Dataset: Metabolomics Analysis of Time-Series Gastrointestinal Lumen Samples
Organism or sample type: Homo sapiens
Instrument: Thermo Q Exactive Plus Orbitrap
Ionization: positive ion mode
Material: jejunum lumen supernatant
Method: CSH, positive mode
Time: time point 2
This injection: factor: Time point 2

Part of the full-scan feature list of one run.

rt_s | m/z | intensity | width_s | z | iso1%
659 | 196.1809 | 1.7e5 | 8 | - | -
659 | 230.1415 | 8.7e4 | 9 | - | -
660 | 214.0645 | 1.5e5 | 10 | - | -
660 | 488.9573 | 9.4e4 | 3 | - | -
660 | 802.8133 | 8.8e4 | 8 | - | -
660 | 130.1868 | 8.1e4 | 25 | - | -
660 | 776.8135 | 9.6e4 | 16 | - | -
661 | 744.8539 | 1.7e5 | 11 | - | -
661 | 178.1234 | 9.6e4 | 10 | - | -
661 | 215.0360 | 9.4e4 | 35 | - | -
661 | 181.1705 | 1.4e5 | 2 | - | -
661 | 431.2398 | 1.2e5 | 4 | - | -
661 | 414.8696 | 9.2e4 | 5 | - | -
662 | 196.1598 | 1.5e5 | 5 | - | -
662 | 214.0612 | 1.3e5 | 4 | - | -
662 | 626.3516 | 1.1e5 | 5 | - | -
662 | 378.2995 | 1.4e5 | 5 | - | -
662 | 350.2317 | 8.8e4 | 3 | - | -
663 | 187.0582 | 2.5e5 | 292 | - | -
663 | 760.8242 | 1.2e5 | 2 | - | -
663 | 140.0687 | 8.6e4 | 5 | - | -
664 | 304.2623 | 1.6e5 | 6 | - | -
664 | 360.3252 | 9.7e4 | 17 | - | -
664 | 676.8666 | 2.2e5 | 37 | - | -
664 | 854.8302 | 1.1e5 | 5 | - | -
664 | 196.2202 | 9.8e4 | 5 | - | -
664 | 140.9977 | 9.8e4 | 4 | - | -
664 | 359.3283 | 8.1e4 | 24 | - | -
664 | 214.1130 | 1.8e5 | 7 | - | -
664 | 178.1346 | 1.6e5 | 7 | - | -
664 | 132.1388 | 8.6e4 | 11 | - | -
665 | 157.0841 | 1.0e5 | 2 | - | -
665 | 155.1548 | 1.0e5 | 5 | - | -
665 | 198.1973 | 1.5e5 | 6 | - | -
665 | 278.8945 | 1.2e5 | 3 | - | -
665 | 227.9560 | 1.1e5 | 5 | - | -
666 | 214.1162 | 1.7e5 | 6 | - | -
666 | 223.2174 | 9.2e4 | 10 | - | -
666 | 158.0636 | 9.0e4 | 22 | - | -
666 | 158.1910 | 2.1e5 | 26 | - | -
667 | 167.1549 | 1.7e5 | 25 | - | -
667 | 341.3177 | 1.5e5 | 4 | - | -
667 | 228.2334 | 1.2e5 | 5 | - | -
668 | 214.0642 | 1.6e5 | 5 | - | -
668 | 257.1692 | 1.1e5 | 8 | - | -
668 | 158.0643 | 1.0e5 | 15 | - | -
669 | 896.8505 | 4.8e5 | 4 | - | -
669 | 873.7858 | 4.0e5 | 5 | - | -
669 | 1265.0710 | 3.7e5 | 6 | 1 | 87
669 | 910.8636 | 1.8e5 | 2 | - | -
669 | 938.9086 | 1.5e5 | 3 | - | -
669 | 911.8787 | 1.4e5 | 2 | - | -
669 | 183.1945 | 1.3e5 | 3 | - | -
669 | 217.4556 | 1.3e5 | 4 | - | -
669 | 952.9239 | 1.1e5 | 4 | - | -
669 | 199.1815 | 9.6e4 | 9 | - | -
669 | 218.6945 | 7.4e4 | 4 | - | -
669 | 214.0713 | 3.5e5 | 14 | - | -
669 | 140.9979 | 8.3e4 | 4 | - | -
670 | 214.1095 | 3.2e5 | 13 | - | -
670 | 158.0198 | 1.4e5 | 8 | - | -
670 | 214.9532 | 1.3e5 | 2 | - | -
670 | 478.3712 | 1.1e5 | 10 | - | -
670 | 398.8992 | 1.0e5 | 3 | - | -
671 | 192.1392 | 2.3e5 | 7 | - | -
671 | 130.1539 | 7.4e4 | 4 | - | -
671 | 214.9573 | 2.0e5 | 13 | - | -
671 | 213.2291 | 1.8e5 | 5 | - | -
671 | 159.0271 | 1.4e5 | 4 | - | -
672 | 399.3961 | 1.4e5 | 4 | - | -
672 | 215.1519 | 9.0e4 | 16 | - | -
672 | 694.8344 | 1.0e5 | 3 | - | -
673 | 142.0043 | 4.2e5 | 10 | - | -
673 | 214.0679 | 2.3e5 | 18 | - | -
673 | 140.9978 | 1.1e5 | 14 | - | -
673 | 431.2397 | 1.0e5 | 5 | - | -
673 | 252.0467 | 2.0e5 | 15 | - | -
674 | 214.1168 | 1.9e5 | 5 | - | -
674 | 217.0983 | 8.2e4 | 3 | - | -
674 | 198.9575 | 9.8e4 | 22 | - | -
675 | 410.8576 | 1.8e5 | 33 | - | -
676 | 372.0479 | 9.7e4 | 5 | - | -
676 | 334.2366 | 1.9e5 | 16 | - | -
676 | 130.1539 | 8.7e4 | 4 | - | -
676 | 196.1599 | 1.5e5 | 6 | - | -
676 | 285.2912 | 9.9e4 | 5 | - | -
677 | 180.1027 | 1.6e5 | 3 | - | -
677 | 381.2994 | 1.0e5 | 8 | - | -
677 | 315.2112 | 2.6e5 | 64 | - | -
677 | 321.2608 | 1.5e5 | 8 | - | -
678 | 804.5493 | 2.3e5 | 14 | - | -
678 | 173.0792 | 2.2e5 | 15 | - | -
678 | 469.3305 | 1.7e5 | 4 | - | -
678 | 196.1807 | 1.6e5 | 11 | - | -
678 | 214.0645 | 1.5e5 | 3 | - | -
678 | 495.4159 | 9.0e4 | 4 | - | -
678 | 291.2442 | 1.4e5 | 5 | - | -
678 | 319.2449 | 9.5e4 | 7 | - | -
679 | 196.1810 | 1.6e5 | 11 | - | -
679 | 220.1681 | 1.4e5 | 3 | - | -
679 | 198.1968 | 1.3e5 | 5 | - | -
679 | 304.2622 | 1.9e5 | 14 | - | -
679 | 760.8253 | 1.3e5 | 3 | - | -
679 | 199.1827 | 9.9e4 | 16 | - | -
679 | 548.8302 | 9.2e4 | 19 | - | -
680 | 803.5467 | 4.4e5 | 14 | - | -
680 | 214.1129 | 1.8e5 | 4 | - | -
680 | 352.2473 | 1.6e5 | 12 | - | -
680 | 196.2219 | 1.0e5 | 13 | - | -
680 | 213.1918 | 9.4e4 | 30 | - | -
680 | 239.2254 | 3.6e5 | 165 | - | -
680 | 556.8622 | 2.8e5 | 53 | - | -
680 | 378.2993 | 1.9e5 | 3 | - | -
680 | 857.7596 | 1.2e5 | 4 | - | -
680 | 332.2211 | 1.0e5 | 3 | - | -
680 | 338.2678 | 1.0e5 | 9 | - | -
680 | 275.2785 | 9.8e4 | 5 | - | -
680 | 337.2556 | 9.3e4 | 10 | - | -
680 | 350.2318 | 9.9e4 | 7 | - | -
681 | 214.1198 | 1.5e5 | 4 | - | -
681 | 488.8742 | 4.3e5 | 143 | - | -
681 | 336.2520 | 3.6e5 | 37 | - | -
681 | 449.3391 | 3.4e5 | 64 | - | -
681 | 776.8142 | 1.2e5 | 2 | - | -
681 | 883.7760 | 1.1e5 | 3 | - | -
681 | 238.0687 | 1.1e5 | 17 | - | -
682 | 481.2555 | 1.1e5 | 7 | - | -
682 | 372.3206 | 1.1e5 | 5 | - | -
682 | 142.0043 | 4.3e5 | 17 | - | -
682 | 161.0075 | 9.4e4 | 12 | - | -
682 | 157.0842 | 8.0e4 | 20 | - | -
683 | 158.0648 | 1.0e5 | 4 | - | -
683 | 449.1557 | 9.5e4 | 11 | - | -
683 | 363.9312 | 9.1e4 | 20 | - | -
683 | 186.2224 | 2.2e5 | 33 | - | -
683 | 626.3512 | 1.2e5 | 5 | - | -
683 | 412.8548 | 1.1e5 | 11 | - | -
683 | 132.1388 | 9.8e4 | 4 | - | -
684 | 218.1523 | 1.2e5 | 17 | - | -
684 | 213.2285 | 1.9e5 | 4 | - | -
684 | 450.3426 | 9.9e4 | 3 | - | -
684 | 140.0688 | 9.9e4 | 4 | - | -
685 | 534.4536 | 1.8e5 | 8 | 1 | 50
685 | 158.0199 | 1.3e5 | 7 | - | -
685 | 214.1165 | 1.9e5 | 9 | - | -
685 | 140.9976 | 1.1e5 | 6 | - | -
685 | 802.8139 | 1.1e5 | 13 | - | -
685 | 431.9188 | 1.0e5 | 6 | - | -
685 | 211.1943 | 2.7e5 | 63 | - | -
685 | 600.8483 | 1.2e5 | 5 | - | -
686 | 285.2912 | 1.1e5 | 4 | - | -
686 | 197.1682 | 9.4e4 | 31 | - | -
686 | 218.0852 | 1.9e5 | 7 | - | -
687 | 744.6161 | 2.0e5 | 5 | - | -
687 | 214.0645 | 1.8e5 | 5 | - | -
687 | 414.8697 | 1.0e5 | 9 | - | -
687 | 150.0272 | 2.4e5 | 99 | - | -
687 | 422.8835 | 2.4e5 | 14 | - | -
687 | 480.8424 | 1.2e5 | 6 | - | -
687 | 481.4001 | 1.2e5 | 8 | - | -
688 | 160.0150 | 1.4e5 | 3 | - | -
688 | 198.1345 | 1.0e5 | 12 | - | -
688 | 157.9911 | 9.4e4 | 14 | - | -
688 | 294.9400 | 4.0e5 | 239 | - | -
688 | 498.9029 | 3.6e5 | 115 | - | -
688 | 750.7146 | 2.2e5 | 4 | 1 | 59
688 | 1117.9173 | 2.0e5 | 7 | 1 | 75
688 | 1428.3315 | 1.4e5 | 2 | - | -
688 | 682.8087 | 1.3e5 | 7 | - | -
688 | 398.8987 | 1.1e5 | 2 | - | -
688 | 196.1198 | 1.1e5 | 7 | - | -
689 | 213.2285 | 2.3e5 | 2 | - | -
689 | 178.1345 | 1.5e5 | 12 | - | -
689 | 339.3462 | 1.2e5 | 3 | - | -
689 | 170.0276 | 1.1e5 | 6 | - | -
689 | 776.8137 | 1.0e5 | 5 | - | -
689 | 196.2191 | 1.0e5 | 14 | - | -
689 | 745.6175 | 9.6e4 | 3 | - | -
689 | 199.1814 | 9.2e4 | 15 | - | -
689 | 284.9112 | 1.5e5 | 9 | - | -
689 | 346.8822 | 1.1e5 | 7 | - | -
689 | 254.2488 | 1.0e5 | 4 | - | -
689 | 558.8591 | 9.3e4 | 6 | - | -
690 | 743.6130 | 3.3e5 | 7 | - | -
690 | 158.0352 | 1.5e5 | 5 | - | -
690 | 344.8673 | 1.1e5 | 5 | - | -
690 | 451.3628 | 1.1e5 | 6 | - | -
690 | 187.1269 | 9.8e4 | 15 | - | -
691 | 214.1096 | 3.8e5 | 10 | - | -
691 | 159.0272 | 1.6e5 | 43 | - | -
692 | 196.1597 | 1.5e5 | 5 | - | -
692 | 158.0198 | 1.4e5 | 3 | - | -
692 | 140.9979 | 1.2e5 | 7 | - | -
692 | 481.2555 | 1.0e5 | 4 | - | -
692 | 130.1536 | 8.3e4 | 7 | - | -
692 | 666.8377 | 1.5e5 | 2 | - | -
692 | 196.2208 | 1.2e5 | 21 | - | -
692 | 287.1799 | 9.7e4 | 6 | - | -
693 | 566.8906 | 2.0e5 | 9 | - | -
693 | 215.1058 | 1.4e5 | 4 | - | -
